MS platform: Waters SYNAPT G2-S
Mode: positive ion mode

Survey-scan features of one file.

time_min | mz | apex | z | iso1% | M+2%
3.86 | 192.935 | 2.3e2 | - | - | -
3.86 | 141.977 | 1.5e2 | - | - | -
3.86 | 284.294 | 1.0e2 | - | - | -
3.86 | 162.931 | 8.0e1 | - | - | -
3.86 | 272.874 | 7.4e1 | - | - | -
3.87 | 157.021 | 1.5e2 | - | - | -
3.88 | 182.957 | 3.0e2 | - | - | -
3.88 | 246.859 | 1.6e2 | - | - | -
3.88 | 168.949 | 1.3e2 | - | - | -
3.89 | 173.073 | 4.3e2 | - | - | -
3.89 | 116.969 | 2.2e2 | - | - | -
3.89 | 193.925 | 2.2e2 | - | - | -
3.89 | 209.926 | 2.0e2 | - | - | -
3.90 | 154.977 | 2.2e2 | - | - | -
3.90 | 136.068 | 1.4e2 | - | - | -
3.90 | 181.928 | 1.1e2 | - | - | -
3.90 | 280.867 | 1.1e2 | - | - | -
3.91 | 139.983 | 3.4e2 | - | - | -
3.91 | 125.980 | 2.3e2 | - | - | -
3.91 | 118.079 | 1.1e2 | - | - | -
3.91 | 414.268 | 9.9e1 | - | - | -
3.91 | 193.157 | 9.3e1 | - | - | -
3.91 | 70.934 | 9.0e1 | - | - | -
3.91 | 171.143 | 3.6e2 | - | - | -
3.91 | 195.908 | 2.9e2 | - | - | -
3.91 | 166.953 | 2.3e2 | - | - | -
3.91 | 142.955 | 1.9e2 | - | - | -
3.91 | 92.993 | 1.7e2 | - | - | -
3.91 | 181.103 | 1.5e2 | - | - | -
3.91 | 130.001 | 1.5e2 | - | - | -
3.91 | 174.122 | 1.2e2 | - | - | -
3.91 | 229.139 | 1.1e2 | - | - | -
3.91 | 241.884 | 9.1e1 | - | - | -
3.92 | 217.100 | 1.4e2 | - | - | -
3.92 | 181.981 | 1.4e2 | - | - | -
3.92 | 135.038 | 6.7e1 | - | - | -
3.92 | 429.247 | 1.9e2 | - | - | -
3.92 | 293.110 | 1.3e2 | - | - | -
3.92 | 114.977 | 9.9e1 | - | - | -
3.93 | 222.123 | 9.5e1 | - | - | -
